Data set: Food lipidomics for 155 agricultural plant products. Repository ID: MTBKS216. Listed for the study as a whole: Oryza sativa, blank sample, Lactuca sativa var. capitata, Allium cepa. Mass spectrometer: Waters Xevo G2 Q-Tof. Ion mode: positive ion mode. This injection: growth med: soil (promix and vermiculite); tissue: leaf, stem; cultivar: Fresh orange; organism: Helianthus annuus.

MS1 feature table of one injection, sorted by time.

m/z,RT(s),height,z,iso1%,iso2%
338.338,600,3.2e2,-,-,-
688.488,600,6.0e2,-,-,-
409.381,600,3.2e2,-,-,-
712.499,600,6.6e2,-,-,-
147.936,600,6.4e2,-,-,-
959.887,600,6.2e2,-,-,-
170.130,601,1.2e3,-,-,-
893.526,601,7.0e2,-,-,-
894.551,601,3.6e2,-,-,-
713.488,601,4.0e2,-,-,-
169.135,601,5.5e2,-,-,-
710.446,601,4.5e2,-,-,-
155.119,601,3.5e2,-,-,-
714.502,602,9.1e2,1,64,-
128.108,602,4.5e2,-,-,-
219.173,602,4.4e2,-,-,-
895.548,602,3.2e2,-,-,-
151.125,603,3.4e2,-,-,-
714.484,603,7.8e2,-,-,-
545.520,603,3.7e2,-,-,-
167.037,603,4.0e2,-,-,-
1025.939,603,3.2e2,-,-,-
1059.004,603,1.2e3,-,-,-
910.803,603,7.4e2,-,-,-
129.104,603,4.2e2,-,-,-
959.882,604,4.8e2,-,-,-
958.859,604,4.6e2,-,-,-
338.339,604,3.4e2,-,-,-
717.435,604,3.1e2,-,-,-
170.132,604,1.1e3,-,-,-
1059.992,604,6.6e2,1,47,-
716.519,604,4.7e2,-,-,-
1026.930,604,4.2e2,-,-,-
171.154,604,3.1e2,-,-,-
111.096,604,4.4e2,-,-,-
691.514,604,4.0e2,1,62,-
985.897,605,1.4e3,1,42,-
715.516,605,5.1e2,-,-,-
139.126,605,3.9e2,-,-,-
190.957,606,8.5e2,-,-,-
710.485,606,4.0e2,-,-,-
885.869,606,3.6e2,-,-,-
118.088,606,3.2e2,-,-,-
871.565,606,1.2e3,1,53,-
149.932,606,7.4e2,-,-,-
1058.992,606,7.1e2,1,67,-
536.423,606,3.9e2,-,-,-
338.347,607,3.3e2,-,-,-
673.473,607,3.1e2,-,-,-
111.093,607,7.1e2,-,-,-
125.107,607,3.4e2,-,-,-
147.931,607,9.4e2,-,-,-
947.873,607,7.0e2,-,-,-
536.436,607,6.9e2,-,-,-
986.896,607,5.4e2,-,-,-
392.281,607,3.8e2,-,-,-
128.113,607,3.4e2,-,-,-
190.960,607,6.3e2,-,-,-
758.569,607,4.9e2,-,-,-
885.826,607,4.8e2,-,-,-
947.887,608,5.7e2,-,-,-
985.898,608,6.0e2,-,-,-
717.422,608,3.9e2,-,-,-
716.534,608,3.4e2,-,-,-
338.340,608,3.4e2,-,-,-
149.025,608,1.0e3,-,-,-
170.130,608,7.7e2,1,14,-
575.502,608,7.4e2,-,-,-
946.863,608,4.6e2,-,-,-
536.431,609,5.8e2,1,47,-
908.875,609,4.1e2,-,-,-
719.463,609,3.5e2,1,36,-
886.846,609,3.2e2,-,-,-
1049.894,609,7.5e2,-,-,-
893.551,609,5.7e2,-,-,-
885.843,610,7.6e2,-,-,-
1048.879,610,4.0e2,-,-,-
167.037,610,3.9e2,-,-,-
409.384,610,4.5e2,-,-,-
688.498,610,3.4e2,-,-,-
149.931,610,7.8e2,-,-,-
872.560,610,4.3e2,-,-,-
575.491,610,3.9e2,-,-,-
717.444,610,3.8e2,-,-,-
714.493,611,9.6e2,1,42,33
1049.907,611,1.2e3,1,53,-
908.858,611,4.2e2,-,-,-
338.343,611,6.5e2,-,-,-
575.502,611,4.8e2,-,-,-
1089.911,611,4.4e2,-,-,-
759.562,611,3.4e2,-,-,-
690.506,612,1.4e3,-,-,-
129.104,612,4.7e2,-,-,-
169.130,612,4.8e2,-,-,-
111.092,612,4.2e2,-,-,-
871.593,612,4.3e2,-,-,-
893.508,612,3.3e2,-,-,-
714.508,612,1.3e3,-,-,-
128.110,612,5.3e2,-,-,-
713.503,612,4.3e2,-,-,-
125.109,612,3.6e2,-,-,-
139.122,613,3.4e2,-,-,-
111.086,613,3.3e2,-,-,-
712.480,613,6.3e2,-,-,-
118.085,613,4.0e2,-,-,-
934.868,613,3.5e2,-,-,-
715.508,613,6.1e2,1,64,-
392.289,613,4.8e2,-,-,-
1089.934,613,3.6e2,-,-,-
147.931,614,1.0e3,-,-,-
690.498,614,9.8e2,-,-,-
170.131,614,7.8e2,-,-,-
536.442,614,6.4e2,-,-,-
717.443,614,3.1e2,-,-,-
575.506,614,4.4e2,-,-,-
171.154,614,3.5e2,-,-,-
149.935,614,6.9e2,-,-,-
894.550,614,3.3e2,-,-,-
850.837,615,5.0e2,-,-,-
718.458,615,3.1e2,-,-,-
892.532,615,4.2e2,-,-,-
695.456,616,1.1e3,-,-,-
935.876,616,5.2e2,-,-,-
1050.927,616,4.7e2,-,-,-
149.027,616,8.4e2,-,-,-
893.539,616,6.8e2,-,-,-
111.095,616,5.8e2,-,-,-
338.343,616,4.5e2,-,-,-
1011.900,616,4.2e2,-,-,-
207.158,616,4.0e2,-,-,-
199.169,616,3.9e2,-,-,-
688.500,616,3.4e2,-,-,-
149.932,616,6.5e2,-,-,-
894.525,616,3.8e2,-,-,-
170.131,616,1.3e3,-,-,-
871.552,616,1.0e3,-,-,-
169.137,616,4.9e2,-,-,-
719.451,616,4.8e2,-,-,-
125.111,616,4.2e2,-,-,-
188.960,617,8.6e2,-,-,-
241.199,617,4.4e2,-,-,-
960.867,617,6.2e2,-,-,-
151.119,617,4.4e2,-,-,-
130.052,617,3.1e2,-,-,-
712.490,617,6.9e2,-,-,-
872.577,617,6.9e2,-,-,-
169.132,617,4.6e2,-,-,-
1049.910,618,6.2e2,-,-,-
893.522,618,6.1e2,-,-,-
934.856,618,4.1e2,-,-,-
712.476,618,7.5e2,-,-,-
125.110,618,4.6e2,-,-,-
190.955,618,4.4e2,-,-,-
697.472,618,3.4e2,-,-,-
714.502,618,1.1e3,-,-,-
450.354,618,4.1e2,-,-,-
575.500,619,5.3e2,-,-,-
713.502,619,4.2e2,-,-,-
934.877,619,4.0e2,1,68,-
690.499,619,1.3e3,-,-,-
893.550,619,4.9e2,-,-,-
688.487,619,4.8e2,1,47,-
712.512,619,3.6e2,-,-,-
241.204,619,5.6e2,-,-,-
716.519,619,4.0e2,-,-,-
894.542,620,5.1e2,-,-,-
715.520,620,3.9e2,-,-,-
713.492,620,4.0e2,-,-,-
998.917,620,3.8e2,-,-,-
695.467,620,4.4e2,-,-,-
871.566,620,9.4e2,-,-,-
111.092,620,5.5e2,-,-,-
691.514,620,4.2e2,1,62,-
118.086,620,4.1e2,-,-,-
649.677,620,3.8e2,-,-,-
851.853,620,3.2e2,-,-,-
536.432,621,6.8e2,-,-,-
667.724,621,7.6e2,-,-,-
961.900,621,7.0e2,-,-,-
688.503,621,4.9e2,-,-,-
872.562,621,4.3e2,-,-,-
710.470,621,3.6e2,-,-,-
697.484,621,3.4e2,-,-,-
149.930,621,8.2e2,-,-,-
832.885,621,4.7e2,-,-,-
207.162,621,3.1e2,-,-,-
893.519,622,4.7e2,-,-,-
695.457,622,4.1e2,-,-,-
783.579,622,3.2e2,-,-,-
960.892,622,1.3e3,-,-,-
712.483,622,8.8e2,1,55,-
129.103,622,6.0e2,-,-,-
833.885,622,3.3e2,-,-,-
1001.904,623,4.1e2,1,87,-
190.955,623,8.6e2,-,-,-
695.477,623,3.8e2,-,-,-
986.901,623,3.4e2,-,-,-
758.577,623,5.2e2,-,-,-
780.550,623,3.8e2,-,-,-
712.494,624,7.9e2,-,-,-
190.959,624,6.4e2,-,-,-
169.133,624,5.3e2,-,-,-
922.878,624,4.7e2,-,-,-
691.528,624,3.4e2,-,-,-
536.435,624,7.5e2,-,-,-
167.036,624,5.8e2,-,-,-
712.512,624,3.7e2,-,-,-
756.555,624,3.2e2,-,-,-
987.917,625,4.9e2,-,-,-
758.566,625,3.9e2,-,-,-
695.468,625,4.3e2,-,-,-
986.935,625,4.2e2,-,-,-
1002.912,625,3.4e2,-,-,-
988.907,625,3.3e2,-,-,-
575.499,625,6.6e2,-,-,-
691.539,625,4.4e2,-,-,-
927.852,625,4.2e2,-,-,-
696.461,625,4.2e2,-,-,-
961.888,625,6.5e2,-,-,-
575.511,625,3.7e2,-,-,-
183.151,625,3.5e2,-,-,-
710.468,625,3.3e2,-,-,-
691.502,626,5.2e2,-,-,-
129.104,626,4.4e2,-,-,-
758.557,626,3.9e2,-,-,-
948.889,626,3.5e2,-,-,-
139.125,626,3.3e2,-,-,-
199.168,626,4.9e2,-,-,-
987.897,626,3.7e2,-,-,-
125.105,626,3.1e2,-,-,-
691.516,626,4.8e2,-,-,-
893.530,626,4.0e2,-,-,-
977.706,626,4.0e2,-,-,-
170.131,627,1.1e3,1,20,-
713.496,627,4.9e2,-,-,-
190.959,627,7.6e2,-,-,-
129.101,627,3.5e2,-,-,-
147.932,628,9.9e2,-,-,-
894.538,628,5.3e2,-,-,-
141.093,628,4.1e2,-,-,-
149.932,628,8.2e2,-,-,-
171.152,628,4.8e2,-,-,-
887.824,628,7.7e2,1,55,-
150.026,628,3.3e2,-,-,-
279.159,628,4.1e2,-,-,-
712.497,629,6.8e2,-,-,-
758.565,629,4.5e2,1,56,-
782.584,629,3.2e2,-,-,-
171.149,629,3.2e2,-,-,-
149.024,629,1.0e3,-,-,-
893.536,629,5.7e2,-,-,-
151.122,629,3.1e2,-,-,-
695.449,630,6.0e2,-,-,-
170.131,630,1.0e3,-,-,-
392.286,630,5.7e2,-,-,-
928.863,630,4.4e2,-,-,-
111.094,630,4.2e2,-,-,-
780.545,630,4.0e2,-,-,-
986.927,630,3.7e2,1,81,-
695.464,630,5.6e2,-,-,-
409.376,630,4.9e2,-,-,-
129.101,630,3.8e2,-,-,-
850.843,630,3.6e2,-,-,-
125.110,630,3.2e2,-,-,-
169.131,630,7.0e2,-,-,-
712.488,630,6.4e2,-,-,-
717.436,630,4.1e2,-,-,-
715.518,631,3.4e2,-,-,-
241.204,631,3.5e2,-,-,-
169.135,631,7.9e2,-,-,-
713.497,631,4.9e2,-,-,-
167.037,632,3.8e2,-,-,-
894.541,632,3.8e2,-,-,-
118.086,632,3.7e2,-,-,-
575.499,632,3.4e2,-,-,-
716.519,632,3.6e2,-,-,-
536.443,633,4.7e2,1,46,-
409.381,633,3.2e2,-,-,-
188.959,633,8.2e2,-,-,-
190.959,633,6.6e2,-,-,-
937.879,633,3.7e2,-,-,-
1125.026,633,3.7e2,-,-,-
712.487,633,5.6e2,-,-,-
155.117,634,4.3e2,-,-,-
871.569,634,7.4e2,-,-,-
190.951,634,3.8e2,-,-,-
715.522,634,4.4e2,-,-,-
718.442,634,3.4e2,-,-,-
199.170,634,3.3e2,-,-,-
713.487,634,3.1e2,-,-,-
279.157,635,5.6e2,-,-,-
188.965,635,4.9e2,-,-,-
717.439,635,4.4e2,-,-,-
575.506,635,3.6e2,-,-,-
717.464,635,3.1e2,-,-,-
871.554,635,6.9e2,-,-,-
241.204,635,5.9e2,-,-,-
873.563,635,3.6e2,-,-,-
1125.043,635,3.6e2,-,-,-
183.149,635,3.8e2,-,-,-
1012.938,636,3.1e2,-,-,-
695.473,636,3.1e2,-,-,-
151.126,636,3.1e2,-,-,-
149.022,636,6.4e2,-,-,-
167.032,636,3.7e2,-,-,-
715.501,636,3.6e2,-,-,-
710.473,636,3.4e2,-,-,-
149.933,636,8.1e2,-,-,-
893.531,636,6.1e2,-,-,-
894.521,636,3.6e2,-,-,-
279.166,637,3.4e2,-,-,-
895.533,637,3.4e2,-,-,-
338.342,637,4.5e2,-,-,-
715.514,637,3.6e2,1,46,-
599.513,637,3.3e2,-,-,-
936.890,638,4.2e2,-,-,-
392.284,638,3.8e2,-,-,-
872.586,638,3.7e2,-,-,-
241.202,638,3.5e2,-,-,-
697.477,638,3.1e2,-,-,-
912.881,638,9.6e2,1,69,-
536.435,638,4.9e2,-,-,-
427.377,638,3.4e2,-,-,-
338.337,638,3.3e2,-,-,-
391.274,638,1.3e3,-,-,-
409.382,639,1.4e3,-,-,-
714.501,639,8.0e2,-,-,-
871.567,639,7.2e2,-,-,-
713.489,639,5.6e2,-,-,-
673.481,639,3.8e2,1,21,-
151.126,639,3.7e2,-,-,-
758.578,639,4.3e2,-,-,-
536.422,640,3.5e2,-,-,-
410.383,640,5.0e2,-,-,-
715.522,640,3.1e2,-,-,-
129.102,640,3.5e2,-,-,-
190.959,640,9.5e2,-,-,-
183.147,640,5.4e2,-,-,-
536.435,641,7.6e2,-,-,-
118.087,641,5.7e2,-,-,-
1129.074,641,1.1e3,-,-,-
714.510,642,1.0e3,-,-,-
1215.913,642,9.9e2,1,68,-
691.522,642,4.1e2,-,-,-
894.542,642,3.5e2,-,-,-
712.487,642,7.1e2,-,-,-
139.124,642,4.3e2,-,-,-
688.477,642,6.4e2,-,-,-
695.465,642,3.7e2,-,-,-
710.479,642,3.2e2,-,-,-
391.294,643,1.1e3,-,-,-
1219.921,643,4.0e2,-,-,-
872.611,643,4.0e2,-,-,-
936.888,643,3.7e2,-,-,-
183.151,643,3.1e2,-,-,-
690.506,643,1.2e3,-,-,-
391.272,643,1.3e3,-,-,-
149.026,643,8.2e2,-,-,-
1169.117,643,6.8e2,-,-,-
894.556,643,3.5e2,-,-,-
895.527,643,3.1e2,-,-,-
871.579,644,7.6e2,-,-,-
873.595,644,3.3e2,-,-,-
391.284,644,1.3e3,-,-,-
978.868,644,6.4e2,-,-,-
1215.936,644,5.8e2,1,90,-
171.148,644,3.7e2,-,-,-
129.100,644,3.6e2,-,-,-
1218.923,644,8.6e2,-,-,-
712.496,644,7.4e2,-,-,-
167.032,644,4.5e2,-,-,-
536.453,644,3.3e2,1,32,-
190.954,644,6.1e2,-,-,-
279.162,644,4.1e2,-,-,-
689.500,644,3.6e2,-,-,-
780.541,644,3.3e2,-,-,-
871.558,645,8.9e2,-,-,-
170.128,645,8.3e2,-,-,-
872.575,645,6.8e2,-,-,-
688.491,645,4.3e2,-,-,-
962.920,645,4.0e2,-,-,-
758.581,645,3.6e2,-,-,-
125.109,645,6.4e2,-,-,-
149.932,645,1.0e3,-,-,-
872.551,645,5.8e2,-,-,-
962.890,645,3.8e2,-,-,-
781.538,645,3.5e2,-,-,-
167.035,646,3.1e2,-,-,-
575.495,646,3.1e2,-,-,-
149.027,646,1.0e3,-,-,-
188.959,646,9.2e2,-,-,-
688.504,646,4.5e2,-,-,-
719.443,646,3.5e2,-,-,-
1217.931,646,1.5e3,-,-,-
871.571,646,6.9e2,-,-,-
114.094,646,3.6e2,-,-,-
575.504,647,4.3e2,-,-,-
893.565,647,3.7e2,-,-,-
673.478,647,3.4e2,-,-,-
149.022,647,8.8e2,-,-,-
